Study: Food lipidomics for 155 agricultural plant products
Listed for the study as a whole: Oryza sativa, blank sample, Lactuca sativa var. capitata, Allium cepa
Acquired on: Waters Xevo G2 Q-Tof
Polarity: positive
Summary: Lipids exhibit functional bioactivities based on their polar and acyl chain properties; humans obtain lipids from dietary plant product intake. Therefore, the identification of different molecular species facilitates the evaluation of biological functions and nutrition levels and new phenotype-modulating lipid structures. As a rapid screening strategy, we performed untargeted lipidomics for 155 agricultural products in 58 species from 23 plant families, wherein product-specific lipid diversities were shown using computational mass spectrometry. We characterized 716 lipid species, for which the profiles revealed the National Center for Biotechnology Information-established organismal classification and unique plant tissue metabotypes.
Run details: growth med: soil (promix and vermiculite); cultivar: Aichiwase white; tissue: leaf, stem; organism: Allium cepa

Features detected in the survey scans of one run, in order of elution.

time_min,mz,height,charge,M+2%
3.74,712.486,8.8e2,-,-
3.81,1511.081,1.5e3,-,-
3.81,866.572,7.8e2,-,-
3.85,1439.019,8.7e2,-,-
3.89,790.546,1.5e3,-,-
3.89,809.575,1.0e3,-,-
3.92,814.594,1.4e3,-,-
3.95,1473.065,1.2e3,-,-
3.95,757.450,1.1e3,-,-
3.99,1490.078,9.7e2,-,-
3.99,863.560,9.0e2,-,-
3.99,1500.047,4.5e2,-,-
4.03,1544.085,5.7e2,-,-
4.10,603.536,1.4e3,-,-
4.10,903.560,8.4e2,-,-
4.10,924.534,7.8e2,-,-
4.14,1520.094,1.6e3,-,-
4.14,184.076,1.6e3,-,-
4.14,1525.118,7.1e2,-,-
4.14,1529.106,6.9e2,-,-
4.14,757.951,4.0e2,-,-
4.17,758.785,1.6e3,-,-
4.17,1448.101,4.4e2,-,-
4.21,1499.110,1.6e3,-,-
4.21,1537.082,1.4e3,-,-
4.21,948.664,8.8e2,-,-
4.21,922.566,8.0e2,-,-
4.24,993.589,1.6e3,-,-
4.24,1447.075,1.3e3,-,-
4.24,995.585,6.6e2,-,-
4.24,818.609,4.2e2,-,-
4.24,738.524,3.5e2,-,-
4.28,689.513,7.9e2,-,-
4.28,1545.116,7.0e2,-,-
4.28,1567.174,6.5e2,-,-
4.32,792.556,1.0e3,-,-
4.32,1509.109,4.6e2,-,-
4.32,691.513,2.8e2,-,-
4.35,551.424,8.7e2,-,-
4.35,904.572,4.2e2,-,-
4.35,1487.073,4.2e2,-,-
4.38,814.608,1.1e3,-,-
4.38,437.438,8.8e2,-,-
4.38,1008.644,8.1e2,-,-
4.42,887.486,1.1e3,-,-
4.42,720.557,8.3e2,-,-
4.42,149.022,4.3e2,-,-
4.45,885.550,1.3e3,-,-
4.48,840.634,1.4e3,-,-
4.48,965.587,1.3e3,-,-
4.48,568.423,8.4e2,-,-
4.48,646.521,4.9e2,-,-
4.48,872.638,3.1e2,-,-
4.52,993.586,1.2e3,-,-
4.52,688.490,2.9e2,-,-
4.55,646.548,8.6e2,-,-
4.55,947.591,8.5e2,-,-
4.55,188.954,6.0e2,-,-
4.55,740.535,4.9e2,-,-
4.59,1488.064,8.0e2,-,-
4.59,589.484,7.9e2,-,-
4.59,977.575,7.8e2,-,-
4.59,920.558,5.8e2,-,-
4.59,786.790,5.8e2,-,-
4.59,760.398,5.5e2,-,-
4.62,947.581,8.6e2,-,-
4.62,993.633,7.0e2,-,-
4.62,771.545,4.4e2,-,-
4.64,808.582,1.5e3,-,-
4.64,468.484,1.3e3,-,-
4.64,749.604,1.3e3,-,-
4.64,809.603,5.6e2,-,-
4.64,778.530,4.9e2,-,-
4.64,892.517,4.1e2,-,-
4.67,764.615,1.1e3,-,-
4.67,815.619,8.9e2,-,-
4.67,392.291,3.4e2,-,-
4.70,785.668,1.2e3,-,-
4.70,751.631,5.9e2,-,-
4.70,170.131,5.6e2,-,-
4.70,906.505,5.0e2,-,-
4.70,1065.571,2.7e2,-,-
4.74,526.547,1.5e3,-,-
4.74,690.508,5.7e2,-,-
4.74,431.466,4.6e2,-,-
4.77,796.598,3.5e2,-,-
4.81,838.630,1.3e3,-,-
4.81,621.546,9.6e2,-,-
4.81,805.565,7.7e2,-,-
4.81,704.584,4.9e2,-,-
4.81,551.412,4.7e2,-,-
4.84,619.536,8.6e2,-,-
4.84,961.588,5.3e2,-,-
4.84,870.684,3.3e2,-,-
4.88,495.472,1.3e3,-,-
4.88,190.957,6.1e2,-,-
4.88,391.270,5.7e2,-,-
4.88,715.511,3.9e2,-,-
4.91,869.561,1.2e3,-,-
4.91,118.085,2.9e2,-,-
4.94,391.281,1.3e3,-,-
4.94,188.960,6.3e2,-,-
4.94,842.608,5.9e2,-,-
4.94,691.515,3.8e2,-,-
4.94,830.600,3.3e2,-,-
4.98,757.550,1.1e3,-,-
4.98,429.376,6.4e2,-,-
4.98,712.480,6.3e2,-,-
4.98,901.550,5.6e2,-,-
5.00,903.559,1.1e3,1,-
5.00,714.493,9.9e2,-,-
5.00,690.497,8.3e2,-,-
5.00,625.449,3.5e2,-,-
5.00,167.035,3.0e2,-,-
5.03,624.563,1.3e3,-,-
5.03,842.588,9.1e2,1,-
5.03,551.429,8.1e2,-,-
5.03,149.024,7.9e2,-,-
5.03,764.632,7.4e2,-,-
5.03,775.613,4.8e2,-,-
5.03,778.526,4.2e2,-,-
5.06,842.571,7.6e2,-,-
5.06,170.128,7.1e2,-,-
5.06,810.578,6.8e2,-,-
5.06,701.411,5.3e2,-,-
5.10,784.662,1.6e3,-,-
5.10,826.626,1.5e3,-,-
5.10,925.528,1.3e3,-,-
5.12,339.288,1.1e3,-,-
5.12,817.643,6.2e2,-,-
5.15,1549.131,8.0e2,-,-
5.19,952.606,1.2e3,-,-
5.21,571.430,7.8e2,-,-
5.21,896.754,6.8e2,-,-
5.21,895.099,5.2e2,-,-
5.22,894.284,1.1e3,-,-
5.22,895.153,7.6e2,-,-
5.24,894.922,1.3e3,-,-
5.24,895.865,1.0e3,-,-
5.24,495.475,5.3e2,-,-
5.25,616.248,4.8e2,-,-
5.25,496.478,4.2e2,-,-
5.27,910.522,1.3e3,-,-
5.27,637.551,1.3e3,-,-
5.27,682.634,9.8e2,-,-
5.27,760.582,9.6e2,-,-
5.27,798.623,7.5e2,-,-
5.29,625.554,9.2e2,-,-
5.29,1018.745,7.0e2,-,-
5.29,690.496,6.3e2,-,-
5.29,952.552,6.3e2,-,-
5.29,569.516,6.0e2,-,-
5.29,936.534,3.4e2,-,-
5.32,798.601,1.5e3,1,-
5.32,808.674,1.1e3,-,-
5.32,846.605,1.1e3,-,-
5.32,915.536,6.9e2,-,-
5.34,756.553,1.4e3,-,-
5.34,580.542,1.2e3,-,-
5.34,789.604,8.6e2,-,-
5.34,827.639,5.3e2,-,-
5.34,1551.125,5.2e2,-,-
5.34,826.616,4.7e2,-,-
5.34,954.573,4.6e2,1,-
5.34,588.538,4.3e2,-,-
5.34,887.517,4.0e2,-,-
5.35,510.526,1.4e3,-,-
5.35,780.545,1.2e3,-,-
5.35,873.586,9.1e2,-,-
5.35,510.545,5.8e2,-,-
5.35,338.340,3.8e2,-,-
5.35,691.520,2.8e2,-,-
5.37,149.026,1.1e3,-,-
5.37,147.932,7.9e2,-,-
5.37,965.605,4.6e2,-,-
5.37,555.445,4.3e2,-,-
5.37,653.590,3.4e2,-,-
5.39,747.600,6.2e2,-,-
5.39,570.421,4.0e2,-,-
5.39,924.696,3.2e2,-,-
5.41,391.283,1.3e3,-,-
5.41,891.561,1.2e3,-,-
5.41,874.541,1.1e3,-,-
5.41,443.358,3.1e2,-,-
5.44,1021.649,1.1e3,1,-
5.44,599.483,9.3e2,-,-
5.44,876.543,9.3e2,-,-
5.44,977.736,9.2e2,-,-
5.44,191.106,6.1e2,-,-
5.45,577.493,7.5e2,-,-
5.45,149.931,7.2e2,-,-
5.45,757.573,4.8e2,-,-
5.48,659.605,1.4e3,-,-
5.48,816.641,1.4e3,1,-
5.50,491.448,8.5e2,-,-
5.50,791.646,6.9e2,-,-
5.50,785.593,6.8e2,-,-
5.53,603.542,1.4e3,-,-
5.53,951.604,1.1e3,-,-
5.53,337.273,6.4e2,-,-
5.53,903.556,4.4e2,-,-
5.53,680.607,4.4e2,-,-
5.56,951.584,1.1e3,-,-
5.56,1024.768,7.8e2,-,-
5.56,915.526,7.6e2,-,-
5.56,916.516,3.9e2,-,-
5.56,392.288,3.0e2,-,-
5.58,551.423,1.3e3,-,-
5.59,1535.163,1.1e3,-,-
5.59,908.534,9.7e2,-,-
5.59,604.545,8.1e2,-,-
5.59,632.566,6.6e2,-,-
5.59,190.958,5.8e2,-,-
5.59,792.673,3.8e2,-,-
5.61,509.490,6.2e2,-,-
5.61,832.690,5.7e2,-,-
5.61,790.641,4.9e2,-,-
5.61,715.508,4.7e2,-,-
5.61,831.692,3.3e2,-,-
5.63,815.626,9.6e2,-,-
5.63,870.622,7.8e2,-,-
5.63,875.644,6.5e2,-,-
5.63,998.757,4.3e2,-,-
5.63,1193.838,3.5e2,-,-
5.65,857.687,1.1e3,-,-
5.65,916.574,1.1e3,1,-
5.65,886.548,7.5e2,-,-
5.65,788.602,6.6e2,-,-
5.65,785.583,6.5e2,-,-
5.65,812.591,4.5e2,-,-
5.65,857.722,4.0e2,-,-
5.65,818.677,3.7e2,-,-
5.65,555.439,3.5e2,-,-
5.67,381.410,1.6e3,1,-
5.67,860.628,5.4e2,-,-
5.67,572.519,5.0e2,-,-
5.69,996.773,1.0e3,1,-
5.69,704.609,1.0e3,1,-
5.69,129.103,3.0e2,-,-
5.71,149.932,1.0e3,-,-
5.71,587.546,9.5e2,-,-
5.71,170.129,8.8e2,-,-
5.71,907.513,5.4e2,-,-
5.71,799.643,3.6e2,-,-
5.71,425.802,3.4e2,-,-
5.72,383.331,1.1e3,-,-
5.72,1004.761,1.0e3,1,-
5.72,870.617,9.4e2,-,-
5.72,1000.752,9.3e2,-,-
5.72,391.288,8.1e2,-,-
5.72,687.628,6.1e2,-,-
5.72,891.515,4.5e2,-,-
5.72,716.508,3.6e2,-,-
5.72,639.564,3.6e2,-,-
5.74,827.602,8.4e2,-,-
5.74,149.017,4.3e2,-,-
5.74,645.606,3.5e2,-,-
5.74,665.612,3.2e2,-,-
5.75,197.189,1.5e3,-,-
5.75,780.559,1.2e3,-,-
5.75,894.706,1.2e3,1,-
5.75,575.505,1.1e3,-,-
5.75,1004.773,1.0e3,-,-
5.75,690.498,7.5e2,1,-
5.75,875.536,7.0e2,-,-
5.75,688.480,6.9e2,-,-
5.75,621.549,4.2e2,-,-
5.75,708.634,2.7e2,-,-
5.77,746.606,1.6e3,-,-
5.77,873.544,1.1e3,-,-
5.77,188.956,7.6e2,-,-
5.77,899.729,5.5e2,-,-
5.77,365.320,5.4e2,-,-
5.77,392.284,4.3e2,-,-
5.77,924.734,3.0e2,-,-
5.79,844.689,1.3e3,-,-
5.79,787.603,7.1e2,-,-
5.79,785.657,6.1e2,-,-
5.79,784.683,4.7e2,-,-
5.79,712.496,4.2e2,-,-
5.79,890.567,4.0e2,-,-
5.80,903.553,8.2e2,-,-
5.80,844.581,5.7e2,-,-
5.80,897.680,5.2e2,-,-
5.80,972.634,4.2e2,-,-
5.80,835.692,3.7e2,-,-
5.80,886.673,3.2e2,-,-
5.80,118.086,2.9e2,-,-
5.82,959.624,9.3e2,-,-
5.82,871.691,4.9e2,-,-
5.82,1093.810,3.5e2,-,-
5.82,898.703,2.9e2,-,-
5.84,786.606,1.2e3,-,-
5.84,874.641,1.2e3,-,-
5.84,756.551,1.2e3,-,-
5.84,845.618,9.3e2,-,-
5.84,449.334,7.2e2,-,-
5.84,706.618,6.4e2,-,-
5.84,830.556,4.1e2,-,-
5.84,535.411,3.0e2,-,-
5.87,391.276,1.0e3,-,-
5.87,147.929,7.6e2,-,-
5.87,792.546,4.2e2,-,-
5.87,971.636,3.9e2,-,-
5.90,640.583,9.4e2,-,-
5.90,861.068,7.4e2,-,-
5.90,271.244,5.8e2,-,-
5.90,870.704,5.2e2,-,-
5.90,908.536,4.8e2,-,-
5.90,892.508,2.9e2,-,-
5.90,279.157,2.8e2,-,-
5.93,895.536,1.1e3,1,-
5.93,167.030,8.4e2,-,-
5.93,554.542,6.1e2,-,-
5.93,536.430,5.6e2,-,-
5.96,980.771,8.4e2,-,-
5.96,687.624,2.8e2,-,-
5.99,147.933,1.0e3,-,-
5.99,764.637,8.1e2,-,-
5.99,564.529,7.4e2,-,-
5.99,823.632,6.9e2,-,-
5.99,896.687,5.5e2,-,-
5.99,785.596,5.2e2,-,-
5.99,535.434,4.8e2,-,-
6.02,894.553,1.6e3,-,-
6.02,765.629,1.3e3,-,-
6.02,872.850,1.3e3,-,-
6.02,690.505,1.1e3,-,-
6.02,909.528,6.9e2,-,-
6.02,1029.778,5.5e2,-,-
6.02,363.270,4.6e2,-,-
6.02,824.684,4.5e2,-,-
6.02,1163.550,3.1e2,-,-
6.02,908.521,2.8e2,-,-
6.05,593.272,1.2e3,-,-
6.07,845.691,1.0e3,-,-
6.07,614.578,9.7e2,-,-
6.07,871.147,7.0e2,-,-
6.07,587.497,6.1e2,-,-
6.07,854.645,4.7e2,-,-
6.10,872.245,1.4e3,-,-
6.10,869.666,6.7e2,-,-
6.10,691.515,5.5e2,-,-
6.10,571.449,3.4e2,-,-
6.10,609.544,3.3e2,-,-
6.10,207.162,2.8e2,-,-
6.14,845.618,5.2e2,-,-
6.18,714.507,1.1e3,-,-
6.18,783.574,1.1e3,-,-
6.18,884.751,5.5e2,-,-
6.18,241.202,3.5e2,-,-
6.18,551.425,3.3e2,-,-
6.18,903.581,3.2e2,-,-
6.21,759.571,1.2e3,1,-
6.21,896.677,1.2e3,-,-
6.21,165.128,1.0e3,-,-
6.21,845.672,9.7e2,-,-
6.21,799.674,5.5e2,-,-
6.21,716.510,4.6e2,-,-
6.21,714.537,4.6e2,-,-
6.21,392.291,4.4e2,-,-
6.21,203.182,3.1e2,-,-
6.23,408.458,9.9e2,-,-
6.23,896.546,5.7e2,-,-
6.23,688.491,4.9e2,-,-
6.23,876.722,3.1e2,-,-
6.26,855.537,1.4e3,-,-
6.26,860.739,1.2e3,-,-
6.26,537.525,8.9e2,-,-
6.26,535.428,8.3e2,-,-
6.26,425.798,7.1e2,-,-
6.26,697.483,3.6e2,-,-
6.26,928.780,3.3e2,-,-
6.28,690.515,8.9e2,-,-
6.28,197.185,6.3e2,-,-
6.28,864.672,4.4e2,-,-
6.28,715.505,3.8e2,-,-
6.28,177.163,2.8e2,-,-
6.29,554.557,8.8e2,1,-
6.29,575.504,8.8e2,1,-
6.29,165.092,6.2e2,-,-
6.29,781.546,5.0e2,-,-
6.29,680.619,4.5e2,-,-
6.29,817.711,4.1e2,-,-
6.29,197.194,4.0e2,-,-
6.29,259.242,3.6e2,-,-
6.31,686.624,6.1e2,-,-
6.31,663.574,5.9e2,-,-
6.32,1010.846,7.4e2,1,-
6.32,644.604,6.5e2,1,-
6.32,839.667,3.5e2,-,-
6.34,714.684,1.6e3,-,-
6.34,846.712,1.4e3,-,-
6.34,894.538,1.3e3,-,-
6.34,613.580,7.7e2,-,-
6.34,149.930,6.9e2,-,-
6.34,745.595,6.8e2,-,-
6.34,908.736,6.5e2,-,-
6.34,828.629,4.0e2,-,-
6.34,781.586,3.7e2,-,-
